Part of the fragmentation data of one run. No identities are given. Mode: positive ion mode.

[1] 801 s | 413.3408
57.0706=831 | 74.0971=10000 | 80.9485=877 |
82.9455=1011 | 90.9771=864 | 216.9223=290 |
303.3164=244 | 372.1655=1412

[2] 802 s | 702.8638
74.0968=1573 | 86.0843=448 | 89.0599=470 |
90.9772=7139 | 158.9642=6226 | 188.1833=420 |
226.9513=10000 | 303.3316=941 | 371.1628=1440 |
573.4479=464

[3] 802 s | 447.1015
90.9771=967 | 109.8615=514 | 142.9388=4036 |
246.7427=551 | 311.1265=10000

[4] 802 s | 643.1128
57.9265=326 | 74.0973=322 | 75.9917=293 |
90.9769=1091 | 153.8395=335 | 158.9641=436 |
217.1809=983 | 217.2074=1982 | 303.3257=686 |
311.1256=439 | 371.1628=10000 | 412.1880=557 |
439.1497=1000

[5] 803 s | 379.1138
90.9773=512 | 142.9388=6641 | 187.0143=437 |
217.8358=2537 | 303.3366=709 | 311.1265=10000 |
311.1667=594 | 376.2053=464

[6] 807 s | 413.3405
57.0706=754 | 74.0970=10000 | 80.9484=956 |
82.9457=865 | 90.9768=685 | 216.9227=213 |
218.9044=804 | 372.1660=1014

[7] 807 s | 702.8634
74.0973=568 | 90.9771=8066 | 158.9642=6958 |
216.9659=872 | 216.9909=2861 | 226.9514=10000 |
234.2749=372 | 294.9395=594 | 303.3290=704 |
357.1476=523 | 362.9264=417 | 371.1630=1643 |
666.6796=378 | 667.8403=382

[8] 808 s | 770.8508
90.9772=5415 | 126.9488=546 | 127.1716=439 |
158.9642=6021 | 210.1841=570 | 217.0321=1163 |
217.0580=3745 | 226.9514=10000 | 230.7427=509 |
303.3279=946 | 362.9218=684 | 369.3646=561 |
371.1627=1945 | 718.5875=540

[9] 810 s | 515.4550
90.9772=384 | 142.9384=795 | 218.1779=1027 |
218.2049=1172 | 303.3154=443 | 311.1255=2915 |
359.7014=296 | 515.4548=10000

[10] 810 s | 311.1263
142.9386=10000 | 217.2268=1113 | 217.2525=271 |
303.3278=367 | 311.1263=4519

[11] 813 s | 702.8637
74.0969=829 | 78.9814=390 | 90.9772=9219 |
129.9878=450 | 158.9642=7061 | 216.9597=653 |
216.9850=3462 | 226.9516=10000 | 293.1939=399 |
303.3423=684 | 357.1479=430 | 362.9267=815 |
371.1626=1199 | 623.4063=408

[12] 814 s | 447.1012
90.9769=756 | 106.9506=739 | 142.9384=3430 |
184.8893=585 | 240.9248=577 | 303.3283=1442 |
311.1260=10000 | 352.1452=698

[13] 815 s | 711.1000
66.9491=486 | 69.9547=501 | 74.0969=927 |
83.0322=522 | 90.9771=1218 | 274.2758=555 |
303.3189=1153 | 311.1268=551 | 371.1633=10000 |
380.3627=579 | 426.0408=556 | 439.1483=2064

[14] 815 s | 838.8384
74.0971=512 | 77.9629=547 | 86.8698=488 |
90.9772=4331 | 158.9644=4414 | 219.9718=2101 |
226.9513=10000 | 303.3197=580 | 362.9267=1759 |
371.1633=1134 | 430.9164=703 | 832.9686=629

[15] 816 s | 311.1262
142.9386=10000 | 175.0337=224 | 184.8897=215 |
218.1754=322 | 218.2003=1020 | 303.3289=267 |
311.1260=4954

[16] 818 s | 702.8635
74.0971=342 | 90.9771=7148 | 123.9720=306 |
128.0690=324 | 129.9878=591 | 158.9639=5874 |
217.8026=2219 | 226.9514=10000 | 303.3183=511 |
357.1514=413 | 362.9256=579 | 371.1604=1548 |
373.1590=406 | 396.9756=330

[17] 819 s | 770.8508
74.0968=581 | 90.9771=5508 | 158.9642=6133 |
210.1839=585 | 226.9514=10000 | 245.2234=444 |
362.9264=762 | 371.1635=2499

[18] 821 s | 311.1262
90.0564=273 | 120.0986=286 | 142.9386=10000 |
216.9474=3052 | 303.3246=732 | 311.1257=5312

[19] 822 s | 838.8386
90.9770=5107 | 94.8696=539 | 151.1335=541 |
158.9644=5806 | 226.9279=654 | 226.9515=10000 |
274.8163=611 | 294.7804=514 | 294.9393=615 |
303.3420=699 | 362.9265=1827 | 371.1580=894

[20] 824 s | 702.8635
74.0968=392 | 90.9771=6685 | 129.9872=290 |
158.9640=6045 | 202.8837=327 | 218.0275=1953 |
226.9513=10000 | 226.9770=422 | 279.7105=303 |
303.3241=408 | 362.9278=413 | 371.1612=1511 |
388.7227=307 | 420.0534=332

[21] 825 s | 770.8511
74.0973=604 | 90.9771=5371 | 106.0320=370 |
158.9642=4907 | 210.1841=537 | 226.9276=666 |
226.9513=10000 | 303.3216=558 | 362.9271=1020 |
371.1615=1638 | 598.0102=414

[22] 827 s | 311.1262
69.9979=413 | 110.0432=408 | 142.9387=10000 |
303.3471=522 | 311.1271=5396

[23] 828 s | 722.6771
56.0501=208 | 57.0705=201 | 74.0970=1119 |
109.1014=486 | 137.0959=205 | 154.1226=4670 |
186.1488=10000 | 368.3154=366 | 450.3930=252

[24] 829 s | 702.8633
74.0969=316 | 90.9771=6216 | 129.9873=354 |
133.9091=300 | 153.8620=280 | 158.9641=5767 |
223.8157=562 | 226.9513=10000 | 226.9772=412 |
229.0930=267 | 294.9393=382 | 362.9233=676 |
371.1626=1337 | 508.6609=292

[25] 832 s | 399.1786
63.9485=251 | 99.9525=207 | 142.9383=2522 |
146.1458=236 | 220.8124=617 | 303.3246=295 |
358.1506=525 | 399.1788=10000

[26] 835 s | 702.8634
90.9771=7656 | 129.9870=299 | 158.9641=6689 |
223.8120=478 | 226.9514=10000 | 226.9770=386 |
362.9260=495 | 371.1617=1210 | 671.0186=292

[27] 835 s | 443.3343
60.0263=340 | 73.0289=893 | 133.9079=339 |
148.0631=375 | 164.0274=351 | 182.8917=371 |
217.2187=3184 | 303.3354=807 | 326.1339=483 |
443.3354=10000

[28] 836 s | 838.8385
66.0657=367 | 74.0970=356 | 90.9771=4912 |
129.9878=822 | 158.9639=5537 | 223.8185=596 |
226.9512=10000 | 294.9375=524 | 362.9274=1940 |
371.1627=837 | 430.9123=737 | 704.3671=396

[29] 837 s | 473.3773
80.9482=3210 | 82.9454=1967 | 90.9768=6300 |
217.8160=10000 | 234.0813=1739 | 245.8478=1720 |
303.3130=1737 | 318.0945=1945 | 357.1451=2465 |
383.1165=1569 | 403.2000=2108 | 404.2003=6286 |
427.2157=2336 | 440.2039=1871

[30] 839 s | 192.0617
68.9432=1243 | 82.0143=858 | 100.0246=1517 |
109.9035=3374 | 110.0089=1278 | 113.9644=1238 |
127.9137=1101 | 128.0194=10000 | 131.9743=805 |
133.0646=892 | 146.0299=2893 | 151.0354=1826 |
168.9398=4900 | 168.9772=968

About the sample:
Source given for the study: environmental samples
MS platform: Q Exactive
Study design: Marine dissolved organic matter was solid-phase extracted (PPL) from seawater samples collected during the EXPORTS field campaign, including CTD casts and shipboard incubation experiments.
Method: LC-MS/MS positive mode, Q Exactive
Material: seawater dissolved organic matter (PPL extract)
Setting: CTD cast seawater
Study: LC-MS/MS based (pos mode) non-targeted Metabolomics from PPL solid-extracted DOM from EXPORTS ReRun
